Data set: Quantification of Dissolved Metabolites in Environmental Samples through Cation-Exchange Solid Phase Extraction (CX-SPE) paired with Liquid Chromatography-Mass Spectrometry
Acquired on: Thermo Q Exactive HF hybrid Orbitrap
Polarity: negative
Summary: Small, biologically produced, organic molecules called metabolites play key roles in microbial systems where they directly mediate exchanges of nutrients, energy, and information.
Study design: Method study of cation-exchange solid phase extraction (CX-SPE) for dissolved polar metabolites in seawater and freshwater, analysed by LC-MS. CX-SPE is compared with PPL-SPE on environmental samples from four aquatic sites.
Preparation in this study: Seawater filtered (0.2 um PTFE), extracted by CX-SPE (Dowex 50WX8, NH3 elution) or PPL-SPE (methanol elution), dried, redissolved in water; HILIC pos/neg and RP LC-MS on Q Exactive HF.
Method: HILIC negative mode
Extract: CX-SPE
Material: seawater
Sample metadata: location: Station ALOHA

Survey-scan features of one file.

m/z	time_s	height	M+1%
155.045	739	4.5e4	-
155.036	739	4.3e4	-
90.009	740	1.8e5	-
193.014	740	1.5e5	-
210.059	741	1.8e5	13
159.029	741	1.4e5	-
61.115	741	1.2e5	-
69.008	741	8.4e4	-
61.036	741	5.2e4	-
176.997	741	5.0e4	-
171.102	741	4.5e4	-
215.068	741	4.2e4	-
283.639	742	9.1e4	-
212.133	742	8.1e4	-
148.112	742	6.2e4	-
199.062	742	4.4e4	-
182.017	742	4.2e4	-
141.000	743	1.5e5	-
195.992	743	4.9e4	-
92.049	744	1.3e5	-
113.023	745	5.0e4	-
286.891	745	4.8e4	-
146.965	746	2.2e5	-
119.946	746	6.6e4	-
440.861	746	4.6e4	-
166.014	747	7.5e4	-
142.040	747	4.3e4	-
61.115	748	1.3e5	-
125.899	748	9.5e4	-
216.922	748	5.7e4	-
227.138	748	4.7e4	-
227.002	750	4.8e4	-
122.035	751	2.3e5	-
177.040	751	1.1e5	-
114.935	751	9.5e4	-
196.063	751	5.2e4	-
120.994	751	4.8e4	-
122.024	751	4.7e4	-
242.997	752	1.3e5	-
212.131	753	6.9e4	-
202.018	755	8.9e4	-
397.114	758	7.8e4	-
391.123	759	1.5e5	-
355.154	759	9.4e4	-
388.123	759	6.5e4	-
503.078	761	5.0e4	-
351.143	761	4.4e4	-
416.145	762	3.1e5	-
375.132	762	2.8e5	-
114.935	762	9.4e4	-
399.155	762	6.5e4	-
374.128	762	4.8e4	-
61.996	763	3.1e5	-
129.018	763	7.6e4	-
212.133	763	6.7e4	-
226.995	763	4.3e4	-
61.036	764	5.8e4	-
415.142	764	5.1e4	-
136.990	764	4.4e4	-
481.096	765	7.7e4	-
61.115	766	1.6e5	-
120.037	766	1.5e5	-
102.027	766	1.4e5	-
61.027	766	6.7e4	-
143.026	766	6.2e4	-
211.278	766	6.0e4	-
224.094	766	4.5e4	-
148.033	766	4.2e4	-
170.009	767	6.2e4	-
192.998	768	7.8e4	-
227.137	768	5.3e4	-
61.115	769	1.0e5	-
187.097	769	4.2e4	-
243.100	770	5.6e4	-
61.017	771	1.1e5	-
69.008	771	7.7e4	-
76.003	771	6.5e4	-
104.024	771	6.3e4	-
90.009	772	2.2e5	-
114.935	772	1.0e5	-
175.062	773	2.4e5	-
144.056	773	1.9e5	-
198.078	773	1.9e5	-
172.062	773	1.7e5	-
202.073	773	1.6e5	-
116.024	773	1.5e5	-
160.051	773	1.3e5	-
146.035	773	1.1e5	-
89.013	773	9.2e4	-
94.004	773	7.5e4	-
178.062	773	7.3e4	-
241.085	773	6.2e4	-
84.027	773	5.8e4	-
176.057	773	5.7e4	-
185.046	773	5.5e4	-
95.060	773	5.5e4	-
132.019	773	5.3e4	-
237.090	773	5.2e4	-
92.032	773	5.2e4	-
84.044	773	4.8e4	-
158.035	773	4.5e4	-
176.046	773	4.5e4	-
115.029	773	4.3e4	-
175.024	774	1.2e5	-
61.115	774	9.6e4	-
212.131	774	6.9e4	-
118.951	774	4.7e4	-
256.915	774	4.4e4	-
166.957	775	1.6e5	-
204.913	775	1.1e5	-
145.013	779	1.3e5	-
114.935	779	8.6e4	-
210.041	780	1.1e5	-
182.009	780	6.6e4	-
417.976	781	4.9e4	-
180.926	782	5.2e4	-
381.204	782	4.3e4	-
61.001	783	1.9e5	-
84.990	783	4.4e4	-
61.997	785	2.1e5	-
227.058	786	4.5e4	-
191.019	787	6.4e4	-
212.134	787	6.0e4	-
162.078	788	6.6e4	-
149.054	788	4.8e4	-
227.133	788	4.7e4	-
66.009	790	2.1e5	-
114.935	790	9.0e4	-
125.899	790	6.3e4	-
76.987	790	5.1e4	-
137.046	790	4.2e4	-
152.035	791	4.6e4	-
80.916	792	8.9e4	-
119.946	792	6.4e4	-
211.074	792	4.8e4	-
61.017	793	6.3e4	-
90.009	794	2.4e5	-
400.868	796	1.5e5	-
440.861	796	6.4e4	-
256.976	797	6.7e4	-
212.134	797	5.4e4	-
101.980	799	5.0e4	-
144.975	800	1.7e5	-
61.115	800	9.8e4	-
139.006	801	1.2e5	-
310.878	801	7.8e4	-
194.997	801	4.7e4	-
178.934	801	4.4e4	-
115.003	802	2.3e5	-
89.023	802	7.8e4	-
294.904	803	2.6e5	-
124.051	803	2.2e5	-
163.024	803	1.9e5	-
246.898	803	4.2e4	-
228.981	804	6.5e4	-
416.843	804	5.1e4	-
245.013	804	4.7e4	-
138.940	804	4.6e4	-
244.906	805	9.2e4	-
114.935	806	1.0e5	-
61.004	806	4.6e4	-
181.014	810	2.8e5	13
334.897	810	2.0e5	-
107.986	810	8.9e4	-
237.090	810	5.6e4	-
216.981	810	5.6e4	-
61.036	810	5.2e4	-
123.901	811	2.1e5	-
125.899	811	8.6e4	-
114.935	812	1.1e5	-
61.003	812	4.7e4	-
155.036	818	5.5e4	-
152.986	821	1.8e5	-
185.083	821	1.1e5	-
115.029	821	5.9e4	-
191.057	822	9.3e4	-
203.093	822	8.2e4	-
183.067	822	8.1e4	-
142.040	822	7.8e4	-
199.062	822	5.4e4	-
132.039	822	4.9e4	-
199.073	822	4.5e4	-
99.925	822	4.4e4	-
94.040	822	4.3e4	-
61.996	823	2.8e5	-
210.059	823	1.6e5	-
226.994	824	1.6e5	-
61.036	824	6.4e4	-
211.278	824	4.6e4	-
110.035	825	2.8e5	-
98.024	825	2.6e5	-
107.024	825	2.6e5	-
149.046	825	2.0e5	-
65.997	825	1.8e5	-
144.056	825	1.6e5	-
160.051	825	1.6e5	-
138.066	825	1.5e5	-
61.115	825	1.5e5	-
198.078	825	1.5e5	-
116.024	825	1.5e5	-
